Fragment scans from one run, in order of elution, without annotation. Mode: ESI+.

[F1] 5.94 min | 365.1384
m/z        相対強度
=====================
275.1062   49
289.0854   57
290.0929   42
302.0930   26
303.1013   211
304.1049   23
318.0886   44
319.0960   75
320.1039   385
321.1078   45
333.1118   1000
334.1152   115

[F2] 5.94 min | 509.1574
m/z        相対強度
=====================
275.1058   24
303.1016   362
304.1050   42
319.0965   72
320.1044   292
321.1076   39
333.1122   1000
334.1156   133
335.1276   28

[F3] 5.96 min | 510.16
m/z        相対強度
=====================
275.1067   38
303.1017   383
304.1051   134
305.1143   25
318.0894   26
319.0965   72
320.1044   351
321.1079   121
333.1124   1000
334.1158   391
335.1236   49

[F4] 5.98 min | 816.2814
m/z        相対強度
=====================
91.0547    892
92.0580    33
215.0343   120
291.0653   317
308.0676   52
309.0757   1000
310.0790   111
321.0759   114

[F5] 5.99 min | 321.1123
m/z        相対強度
=====================
81.0703    22
93.0701    21
95.0860    13
105.0705   11
107.0856   18
121.1011   10
133.1013   13
203.0859   11
231.0808   78
232.0872   19
248.0828   75
259.0758   12
260.0832   11
261.0913   20
263.1065   244
264.1108   13
274.0624   11
275.0705   11
276.0781   77
289.0858   96
290.0925   22
291.0668   20
291.1012   263
292.1051   25
303.1016   47
305.0808   26
306.0887   60
321.1119   1000

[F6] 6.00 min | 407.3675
m/z        相対強度
=====================
69.0704    211
81.0704    561
93.0703    202
95.0859    1000
107.0858   459
109.1015   653
119.0857   451
121.1013   546
123.1169   481
133.1012   291
135.1168   390
137.1324   279
145.1012   207
147.1169   413
149.1324   385
159.1170   318
161.1324   557
163.1480   385
175.1482   329
177.1639   197
187.1479   251
189.1636   406
191.1794   239
201.1636   225
203.1798   249
215.1793   245
217.1945   201
407.3683   385

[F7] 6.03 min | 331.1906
m/z        相対強度
=====================
55.0549    319
63.9702    76
69.0704    42
83.0860    467
95.0859    35
123.1168   206
151.0388   181
187.0753   35
201.0911   44
215.0697   56
219.0650   121
219.1001   50
229.0856   40
243.1003   70
243.1377   61
245.1165   97
257.1169   40
259.1332   36
261.1119   517
262.1163   46
271.1326   125
274.1563   94
275.1278   42
285.1480   30
285.1848   69
289.1794   1000
290.1827   100
313.1797   121

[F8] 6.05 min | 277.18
m/z        相対強度
=====================
55.0549    209
67.0548    355
69.0704    343
79.0547    490
81.0339    145
81.0703    583
83.0859    170
91.0545    184
93.0702    1000
95.0494    232
95.0859    360
105.0701   257
107.0857   597
109.0650   128
109.1014   202
111.0442   103
119.0856   203
121.1012   314
131.0856   91
133.1011   230
135.1167   264
137.0596   787
147.1167   259
149.1322   223
151.1114   127
161.1323   206
163.1480   121
171.1167   89

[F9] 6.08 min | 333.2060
m/z        相対強度
=====================
59.0496    128
69.0705    212
83.0860    137
95.0858    236
109.1014   280
163.0751   139
175.0759   170
179.0703   259
205.1222   245
213.0909   134
215.1064   291
217.1220   218
219.1013   344
229.1226   147
231.1012   178
231.1373   164
233.1169   287
241.1226   271
245.1174   252
245.1533   262
255.1375   599
257.1537   298
259.1325   259
273.1483   455
287.2007   295
297.1850   557
315.1955   1000
316.1970   138

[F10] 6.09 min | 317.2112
m/z        相対強度
=====================
55.0549    52
63.9049    35
69.0704    55
83.0860    79
95.0859    33
109.1013   75
123.1169   213
124.1201   36
161.0595   114
179.0702   1000
180.0735   170
187.0753   64
191.1065   44
201.0908   54
203.1070   42
205.1222   34
215.1067   74
221.1170   62
229.1220   56
233.1171   124
234.1201   32
239.1425   43
243.1380   37
257.1533   245
258.1568   76
275.1639   103
299.2000   53
317.2109   943

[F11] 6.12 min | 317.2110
m/z        相対強度
=====================
55.0549    36
69.0704    34
81.0703    31
83.0860    57
95.0859    27
109.1015   54
123.1170   150
161.0595   81
165.0910   22
179.0702   883
180.0736   49
187.0750   44
189.0907   26
191.1064   38
201.0910   62
203.1068   45
205.1224   33
215.1064   54
217.1220   26
221.1179   46
229.1228   44
233.1170   116
239.1433   39
243.1377   35
257.1534   252
275.1649   79
299.2008   51
317.2109   1000

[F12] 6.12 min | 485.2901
m/z        相対強度
=====================
81.0704    304
93.0702    175
95.0859    1000
105.0702   170
107.0858   472
109.1015   242
119.0859   408
121.1012   415
133.1012   472
135.1165   223
145.1012   199
147.1167   219
159.1170   250
161.0954   166
161.1324   153
165.0909   152
173.1326   275
175.1111   151
175.1480   389
177.0907   167
187.1484   416
189.1638   257
199.1490   197
201.1632   371
203.1064   260
203.1799   357
407.2538   120
453.2986   259

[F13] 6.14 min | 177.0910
m/z        相対強度
=====================
81.0704    21
91.0546    156
93.0702    42
95.0860    32
107.0858   47
117.0702   50
119.0856   1000
120.0890   57
121.1012   68
129.0697   59
135.1164   23
135.9265   38
136.0516   26
147.0803   524
148.0838   32
149.0596   496
150.0628   30
153.9374   37
177.0908   387

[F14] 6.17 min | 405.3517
m/z        相対強度
=====================
63.9691    312
69.0705    257
81.0704    626
95.0859    1000
107.0859   484
109.1014   673
119.0856   479
121.1013   468
123.1170   398
133.1012   352
135.1168   396
137.1324   355
145.1012   444
147.1168   373
149.1325   342
159.1168   580
161.1324   505
163.1481   324
173.1324   324
175.1480   349
185.1325   374
187.1481   597
189.1640   284
201.1637   331
213.1636   471
215.1794   271
227.1788   266
405.3519   896

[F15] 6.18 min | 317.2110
m/z        相対強度
=====================
60.0450    87
63.9284    52
63.9320    247
69.0705    41
81.0704    37
83.0860    90
95.0858    86
107.0857   37
109.1015   92
121.1013   37
123.1166   166
161.0601   71
173.0594   65
175.0752   36
179.0703   582
189.0915   39
203.1067   1000
204.1112   61
205.1220   36
215.1060   121
217.1223   82
229.1228   106
233.1175   66
239.1429   33
257.1542   240
275.1639   82
299.2001   36
317.2113   961

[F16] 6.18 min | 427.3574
m/z        相対強度
=====================
67.0548    61
69.0705    93
81.0703    346
93.0702    79
95.0859    1000
107.0859   170
109.1014   271
119.0856   77
121.1013   178
123.1170   85
133.1011   89
135.1167   116
137.1326   116
145.1009   56
147.1168   121
149.1327   98
151.1479   135
159.1165   80
161.1323   99
163.1481   126
173.1322   77
175.1485   60
177.1638   333
185.1328   61
187.1481   66
189.1641   55
215.1797   83
229.1944   72

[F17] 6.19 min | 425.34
m/z        相対強度
=====================
69.0705    321
81.0704    499
93.0703    248
95.0860    1000
107.0858   507
109.1014   704
119.0858   304
121.1014   671
123.1169   344
133.1013   435
135.1169   417
137.1326   241
147.1168   358
149.1324   385
159.1168   204
161.1325   393
163.1481   370
173.1327   248
175.1481   361
177.1637   224
187.1482   254
189.1640   262
201.1638   180
203.1796   160
217.1951   161
231.2109   732
243.2107   644
425.3399   235

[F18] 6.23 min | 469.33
m/z        相対強度
=====================
69.0703    43
81.0702    137
83.0861    25
93.0701    105
95.0857    160
105.0336   53
107.0857   95
109.1015   101
119.0854   49
121.1011   131
123.1171   28
133.1021   35
135.0800   41
135.1166   42
147.1173   32
159.1165   51
161.1326   34
175.1490   45
179.0707   28
187.1485   42
201.1643   29
213.1639   30
297.2221   33
298.2234   51
313.2477   109
395.9100   30
451.3192   51
469.3311   1000

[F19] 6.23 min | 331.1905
m/z        相対強度
=====================
55.0549    721
63.9056    101
69.0703    44
83.0860    1000
84.0892    26
95.0859    47
187.0750   46
203.0700   60
213.0910   33
215.0704   61
215.1069   26
219.0650   302
220.0680   24
229.0846   46
229.1219   24
231.1013   44
233.0805   27
243.1011   113
243.1376   63
245.1172   161
253.1214   25
257.1169   27
261.1120   166
271.1323   142
285.1850   29
313.1794   59

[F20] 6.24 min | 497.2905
m/z        相対強度
=====================
67.0548    43
69.0704    41
81.0704    258
93.0704    150
95.0859    1000
105.0701   77
107.0858   456
109.1012   226
119.0858   165
121.1013   327
123.1171   88
133.1012   209
135.1171   153
147.1167   202
161.1324   125
167.0340   114
175.1479   166
177.1635   74
187.1485   41
189.1636   468
203.1794   220
207.0651   535
219.1021   72
233.0804   157
235.0955   72
247.0964   466
261.1118   80
437.2701   85

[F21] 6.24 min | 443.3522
m/z        相対強度
=====================
63.9363    585
81.0705    478
85.0653    302
93.0704    300
95.0859    917
97.0652    488
107.0858   585
109.1015   805
119.0856   432
121.1013   616
123.1170   443
133.1012   583
135.1167   1000
145.1013   412
147.1166   366
149.1321   311
159.1167   425
161.1324   360
163.1486   235
173.1324   354
175.1478   379
187.1483   415
201.1634   279
219.1739   672
233.1891   286
237.1845   387
407.3288   270
443.3524   577

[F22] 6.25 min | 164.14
m/z        相対強度
=====================
64.0802    19
64.0840    13
71.9298    12
72.9376    132
81.0702    19
89.9403    10
90.9481    61
93.0703    24
95.0857    14
99.9482    14
100.0247   14
107.0856   45
113.9638   491
115.9432   16
119.0856   12
121.1013   18
131.9742   128
133.9535   15
135.1042   12
140.9843   22
164.1432   1000

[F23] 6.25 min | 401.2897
m/z        相対強度
=====================
55.0550    77
57.0705    1000
63.8875    140
67.0548    239
69.0339    80
69.0704    234
71.0496    59
71.0861    970
81.0338    94
81.0703    427
83.0859    414
85.1016    695
95.0858    775
96.0891    45
97.0287    962
97.1014    205
99.0443    212
99.1172    49
107.0857   52
109.0287   98
109.1013   441
111.0805   42
123.1168   201
127.0389   199
133.1010   77
137.1321   71
239.2366   78
283.2626   252

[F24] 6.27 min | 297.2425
m/z        相対強度
=====================
55.0548    90
57.0341    92
57.0706    310
62.0606    64
63.9814    221
67.0548    203
69.0704    238
71.0132    30
71.0861    270
79.0545    70
81.0703    395
83.0859    178
93.0703    122
95.0859    462
97.1015    115
107.0859   107
109.1015   253
119.0857   27
121.1014   179
123.1170   48
135.1167   120
141.1275   73
149.1322   54
159.1167   27
169.1586   233
183.1379   1000
213.0905   78
251.2362   70

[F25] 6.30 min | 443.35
m/z        相対強度
=====================
69.0705    147
81.0703    300
93.0702    208
95.0859    603
99.0443    1000
107.0857   530
109.1014   356
119.0857   245
121.1012   607
123.1169   305
133.1011   349
135.1168   672
147.1166   305
149.1324   446
159.1167   273
161.1322   330
167.1429   380
171.1166   145
173.1321   200
175.1481   354
177.1272   290
185.1326   267
187.1479   157
193.1588   157
195.1379   556
215.1791   184
267.2101   429
285.2205   182

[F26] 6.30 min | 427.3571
m/z        相対強度
=====================
63.9226    143
67.0548    84
69.0704    130
81.0703    416
83.0859    68
93.0701    96
95.0858    1000
107.0856   173
109.1014   283
119.0857   107
121.1011   189
123.1167   93
133.1016   83
135.1168   162
137.1325   105
145.1011   92
147.1165   113
149.1325   91
151.1480   116
153.0545   95
159.1165   95
161.1323   139
163.1481   126
173.1320   80
175.1482   79
177.1636   333
215.1798   92
229.1950   80

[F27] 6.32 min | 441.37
m/z        相対強度
=====================
64.0167    309
69.0705    301
81.0704    607
93.0703    267
95.0858    1000
107.0858   710
109.1014   750
119.0856   377
121.1012   886
123.1169   513
133.1011   430
135.1168   773
137.1324   317
147.1167   509
149.0960   294
149.1324   638
159.1169   318
161.1323   563
163.1479   376
173.1322   250
175.1483   330
187.1483   265
189.1639   314
191.1432   330
191.1795   262
203.1792   290
281.2259   474
299.2364   442

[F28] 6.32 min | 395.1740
m/z        相対強度
=====================
57.0705    30
69.0705    22
81.0704    43
95.0858    40
96.0812    21
98.0968    1000
99.1001    25
107.0858   26
109.1013   26
133.1010   21
147.1167   23
174.9904   27
182.1539   153
187.0259   23
189.0058   62
199.0267   21
201.0421   28
213.0421   27
294.0913   26
311.1171   523
312.1197   44
327.0860   258
328.0899   24
339.0857   22
395.1749   29

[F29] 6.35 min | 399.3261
m/z        相対強度
=====================
69.0704    160
81.0703    389
93.0702    177
95.0858    1000
101.0599   112
105.0700   114
107.0857   380
109.1013   420
119.0857   227
121.1012   442
123.1168   184
133.1010   216
135.1167   569
137.1326   100
147.1165   307
149.1324   438
159.1165   148
161.1323   206
163.1481   184
173.1323   121
175.1479   121
177.1272   167
189.1632   177
191.1429   127
191.1792   598
195.1377   119
203.1791   170
217.1948   125

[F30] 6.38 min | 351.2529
m/z        相対強度
=====================
67.0548    523
69.0704    257
79.0546    446
81.0703    726
91.0545    426
93.0702    921
95.0858    582
105.0702   703
107.0856   809
109.1014   331
117.0700   184
119.0856   857
121.1013   716
131.0852   358
133.1011   802
135.1167   657
145.1012   430
147.1167   1000
149.1324   403
159.1169   450
161.1321   632
171.1171   247
173.1323   279
175.1479   294
185.1331   275
199.1480   200
241.1938   319
259.2055   992

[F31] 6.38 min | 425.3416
m/z        相対強度
=====================
69.0704    337
81.0703    559
83.0859    214
93.0701    222
95.0859    1000
105.0701   282
107.0858   585
109.1014   833
119.0856   551
121.1013   581
123.1169   401
133.1012   443
135.1168   517
137.1326   316
145.1008   220
147.1168   284
149.1323   427
159.1168   237
161.1325   364
163.1478   373
173.1323   187
175.1482   306
177.1634   198
189.1641   341
191.1794   301
203.1790   208
215.1795   235
243.1740   317

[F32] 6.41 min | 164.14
m/z        相対強度
=====================
72.9377    130
81.0704    14
90.9479    51
93.0702    16
99.9482    14
100.0247   12
107.0857   30
113.9638   584
115.9431   13
131.9741   133
133.9536   13
164.1432   1000

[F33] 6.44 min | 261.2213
m/z        相対強度
=====================
55.0549    178
67.0548    471
69.0704    282
79.0547    572
81.0703    756
83.0858    167
91.0546    193
93.0703    1000
95.0859    680
105.0701   315
107.0858   936
109.1014   360
119.0857   399
121.1013   959
131.0855   271
133.1012   344
135.1169   679
145.1009   338
147.1167   309
149.1323   680
159.1169   238
161.1324   320
163.1481   511
173.1323   321
175.1482   255
187.1480   170
243.2107   580
261.2209   801

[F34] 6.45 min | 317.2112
m/z        相対強度
=====================
55.0548    145
57.0704    114
60.0449    94
67.0548    125
69.0705    301
81.0704    861
83.0860    244
93.0703    107
95.0859    670
97.1013    92
107.0860   95
109.1015   142
121.1011   95
137.1324   1000
151.0750   88
153.0543   102
161.0595   172
175.0751   144
177.0544   119
179.0701   583
181.0857   521
191.1069   88
193.0859   369
215.1068   94
217.1221   160
221.1171   297
235.1329   230
317.2101   211

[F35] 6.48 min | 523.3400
m/z        相対強度
=====================
81.0704    20
95.0860    19
107.0859   15
124.0392   750
145.0284   18
177.0538   94
193.1196   71
194.1280   44
229.0832   202
283.1304   56
297.1470   19
331.1518   36
343.1512   258
344.1579   38
352.2011   39
353.2088   76
386.2076   51
399.2140   156
467.2764   524
467.3419   18
468.2823   82
523.3399   1000

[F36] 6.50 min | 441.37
m/z        相対強度
=====================
69.0704    440
81.0703    657
83.0858    215
89.0602    364
93.0703    448
95.0859    1000
107.0858   645
109.1014   797
119.0854   461
121.0648   410
121.1012   673
123.1169   487
133.1012   480
135.1168   756
145.1012   255
147.1165   427
149.1325   545
159.1167   400
161.1324   523
163.1482   215
173.1322   292
175.1483   359
177.1638   269
187.1479   282
189.1639   304
191.1795   272
201.1634   300
203.1797   236

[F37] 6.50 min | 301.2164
m/z        相対強度
=====================
55.0550    33
69.0704    41
81.0703    57
83.0861    61
95.0859    37
121.1012   27
123.1169   728
124.1205   22
149.0961   22
163.0753   855
164.0785   43
171.0800   51
185.0960   33
191.1066   58
199.1116   41
203.1074   22
205.1222   98
213.1273   121
215.1069   39
217.1224   77
227.1426   35
233.1529   29
241.1584   75
245.1541   28
259.1690   62
283.2046   31
287.2004   48
301.2160   1000

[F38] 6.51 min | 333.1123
m/z        相対強度
=====================
232.0874   9
260.0822   26
261.0898   7
272.0826   7
275.0714   9
275.1059   52
288.0771   17
289.0854   136
290.0928   81
291.0966   8
302.0932   25
303.0671   7
303.1010   125
304.1039   13
317.0804   13
318.0884   66
319.0925   8
333.1118   1000

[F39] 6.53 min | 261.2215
m/z        相対強度
=====================
55.0550    164
67.0549    511
69.0705    222
79.0548    537
81.0704    751
83.0861    155
91.0547    223
93.0704    1000
95.0860    685
105.0702   250
107.0859   853
109.1015   333
119.0858   273
121.1014   920
131.0857   211
133.1013   247
135.1169   778
145.1013   263
147.1169   246
149.1326   585
159.1168   214
161.1325   262
163.1481   476
173.1326   203
177.1638   124
187.1482   158
243.2108   503
261.2214   555

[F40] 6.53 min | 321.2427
m/z        相対強度
=====================
63.9699    189
67.0549    269
69.0705    297
79.0548    148
81.0704    398
83.0497    135
83.0861    125
91.0547    224
93.0704    291
95.0859    315
105.0702   402
107.0858   281
109.0651   168
109.1015   195
119.0858   313
121.0652   137
121.1013   246
131.0856   276
133.1012   524
135.1169   156
145.1012   306
147.1168   469
149.0960   145
151.1112   139
159.1169   215
173.1324   184
257.1900   183
275.2007   1000

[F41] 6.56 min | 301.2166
m/z        相対強度
=====================
55.0548    42
67.0546    15
69.0703    51
81.0704    75
83.0861    60
95.0859    52
107.0858   28
121.1012   38
123.1169   632
124.1201   32
159.1169   17
163.0752   757
164.0788   38
171.0806   49
185.0967   28
191.1069   35
199.1117   36
205.1222   109
213.1272   118
215.1430   15
217.1215   74
227.1431   29
241.1588   86
259.1687   62
283.2061   39
301.2162   1000

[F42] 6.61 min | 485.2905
m/z        相対強度
=====================
63.9164    347
81.0704    307
95.0859    1000
105.0703   136
107.0859   637
109.1015   304
119.0858   333
121.1014   540
133.1015   275
135.1169   215
143.0858   161
145.1012   182
147.1170   274
159.1169   134
161.1326   323
171.1170   134
173.1324   176
175.1482   467
177.0914   185
187.1481   328
189.1638   394
193.0861   125
201.1643   218
203.1065   130
203.1797   304
217.1208   231
229.1204   116
231.1020   120

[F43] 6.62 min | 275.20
m/z        相対強度
=====================
55.0549    212
63.8926    141
67.0548    286
69.0705    191
79.0547    276
81.0704    420
83.0859    176
91.0546    336
93.0703    368
95.0858    348
105.0701   702
107.0858   388
109.1014   219
119.0856   685
121.1012   261
131.0855   271
133.1012   1000
135.1167   168
139.0392   160
145.1011   431
147.1167   552
149.0957   330
159.1169   306
161.1322   245
163.1113   222
239.1792   169
257.1899   184
275.2002   879

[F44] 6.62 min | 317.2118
m/z        相対強度
=====================
55.0550    45
69.0704    27
81.0704    38
83.0862    83
95.0860    46
109.1016   34
123.1169   35
137.1327   38
139.0393   24
179.0703   31
181.0858   73
187.0756   21
191.0701   22
193.0863   35
201.0916   47
203.1070   42
207.1015   26
215.1071   57
217.1220   22
219.1022   26
221.1174   169
229.1227   86
233.1175   110
243.1382   34
257.1540   71
275.1639   52
299.2013   35
317.2115   1000

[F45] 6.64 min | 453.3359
m/z        相対強度
=====================
69.0705    162
81.0703    275
89.0603    207
93.0704    246
95.0859    627
105.0702   205
107.0859   385
109.1017   402
119.0858   316
121.1014   421
123.1172   257
133.1012   363
135.1169   288
145.1010   242
147.1166   166
159.1166   284
161.1326   217
173.1329   176
175.1120   141
175.1482   197
185.1326   143
187.1481   372
189.1634   274
201.1637   228
245.1900   235
407.3313   253
435.3255   177
453.3371   1000

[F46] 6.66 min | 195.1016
m/z        相対強度
=====================
55.0186    64
69.0341    39
79.0546    150
81.0703    80
89.0601    82
91.0543    61
93.0703    104
95.0859    41
105.0701   91
107.0857   557
108.0892   35
109.1013   37
115.0542   58
117.0700   292
121.0649   108
125.0598   43
135.0804   668
135.1170   64
136.0839   47
137.0595   48
139.0753   64
139.1117   51
153.0549   34
163.0751   517
167.0711   60
179.0699   34
180.0777   188
195.1015   1000

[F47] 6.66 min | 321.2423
m/z        相対強度
=====================
55.0550    327
64.0239    705
67.0548    638
69.0705    388
79.0548    531
81.0704    1000
83.0860    371
91.0547    399
93.0704    579
95.0495    243
95.0860    805
97.1017    508
105.0701   705
107.0859   896
109.1015   377
111.0808   237
119.0857   569
121.1012   672
125.0961   305
131.0856   336
133.1012   558
135.1167   248
145.1012   416
147.1166   455
149.0961   371
159.1168   315
161.1326   308
275.2007   912

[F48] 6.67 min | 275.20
m/z        相対強度
=====================
55.0550    179
67.0549    284
69.0705    193
79.0548    218
81.0705    419
83.0860    206
91.0547    444
93.0704    355
95.0860    417
105.0703   696
107.0860   335
109.1013   234
117.0701   123
119.0857   668
121.1014   262
131.0859   244
133.1013   779
135.0809   130
135.1168   187
145.1015   376
147.1169   864
149.0959   240
159.1168   259
161.1328   238
163.1119   149
173.1324   125
257.1903   129
275.2007   1000

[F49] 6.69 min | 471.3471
m/z        相対強度
=====================
81.0702    264
93.0703    239
95.0859    488
105.0703   205
107.0859   331
109.1016   327
119.0854   288
121.1013   482
123.1170   377
133.1012   225
135.1167   200
147.1167   274
149.0960   1000
149.1324   203
151.1115   394
165.1275   380
177.1274   176
187.1489   215
189.1640   178
201.1277   202
203.1798   168
243.1744   654
255.1739   494
257.2261   203
261.1847   306
407.3303   693
425.3440   324
453.3366   539

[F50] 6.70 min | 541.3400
m/z        相対強度
=====================
63.9529    159
103.0546   68
131.0492   1000
132.0525   54
179.0334   126
193.0134   55
197.0445   20
205.0862   50
211.0242   42
231.0655   57
245.0805   195
255.0662   100
263.0911   170
271.0966   50
273.0754   436
274.0793   24
279.1025   73
283.0957   74
291.0863   362
292.0893   48
297.0755   50
305.0817   76
323.0915   76
333.1124   56
359.1277   21
377.1397   76
409.1421   38
541.3339   949

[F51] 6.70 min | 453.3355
m/z        相対強度
=====================
69.0703    312
81.0703    352
93.0703    341
95.0858    782
105.0702   287
107.0858   447
109.1014   586
119.0858   568
121.1012   538
123.1167   425
125.0963   275
133.1011   405
135.1170   348
137.1327   224
145.1010   239
147.1169   343
149.0960   569
149.1326   371
159.1168   438
161.1326   301
173.1325   266
175.1482   326
187.1482   271
189.1637   231
201.1644   210
243.1742   230
407.3302   401
453.3377   1000

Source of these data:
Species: Euphorbiaceae
MS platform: Q-Exactive Plus
Preparation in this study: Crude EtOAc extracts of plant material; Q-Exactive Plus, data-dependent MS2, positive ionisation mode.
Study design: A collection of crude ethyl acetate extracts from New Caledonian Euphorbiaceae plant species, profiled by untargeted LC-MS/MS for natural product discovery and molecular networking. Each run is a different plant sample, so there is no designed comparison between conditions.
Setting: New Caledonia
Extract: ethyl acetate
Method: Q-Exactive Plus, ddMS2, positive mode
Material: plant crude extract
Study: New Caledonian Euphorbiaceae part1
